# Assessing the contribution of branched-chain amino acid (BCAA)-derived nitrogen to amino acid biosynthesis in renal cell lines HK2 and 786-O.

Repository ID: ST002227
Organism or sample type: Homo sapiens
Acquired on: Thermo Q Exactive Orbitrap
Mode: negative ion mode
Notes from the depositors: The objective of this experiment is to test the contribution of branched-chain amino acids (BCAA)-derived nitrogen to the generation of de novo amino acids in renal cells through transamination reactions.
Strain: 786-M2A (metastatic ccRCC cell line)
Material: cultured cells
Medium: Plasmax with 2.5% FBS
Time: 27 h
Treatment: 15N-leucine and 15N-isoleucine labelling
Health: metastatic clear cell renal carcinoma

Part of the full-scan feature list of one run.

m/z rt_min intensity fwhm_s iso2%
146.082 7.79 1.5e5 5 -
256.059 7.79 1.5e5 5 -
363.022 7.79 9.4e4 6 -
243.061 7.79 9.4e4 5 -
130.087 7.79 9.2e4 82 -
216.035 7.79 8.6e4 5 -
328.168 7.79 8.1e4 5 -
284.048 7.79 7.9e4 11 -
178.843 7.79 6.2e4 6 -
176.843 7.79 6.1e4 37 -
147.030 7.79 5.8e4 13 -
134.894 7.81 9.0e5 9 -
85.029 7.81 3.0e5 19 -
182.074 7.81 2.9e5 28 -
262.995 7.81 2.6e5 31 -
260.997 7.81 2.6e5 29 -
244.067 7.81 2.2e5 36 -
116.928 7.83 4.1e5 24 -
103.999 7.83 3.5e5 14 -
90.971 7.89 3.5e5 13 -
164.038 7.89 1.3e5 16 -
153.071 7.89 8.6e4 106 -
111.020 7.92 3.0e5 6 -
116.928 7.98 4.7e5 8 -
219.166 8.00 8.2e4 93 -
267.024 8.04 1.3e5 18 -
289.069 8.04 7.7e4 20 -
142.050 8.04 5.4e4 6 -
289.006 8.06 6.0e4 20 -
85.029 8.08 2.8e5 6 -
96.977 8.08 2.4e5 38 -
96.009 8.08 1.8e5 32 -
173.092 8.08 1.5e5 23 -
253.092 8.08 1.1e5 23 -
116.928 8.11 5.5e5 10 -
78.919 8.11 1.4e5 54 -
330.861 8.13 6.9e4 54 -
206.046 8.13 6.7e4 85 -
84.009 8.15 4.1e5 34 -
146.965 8.15 3.6e5 20 -
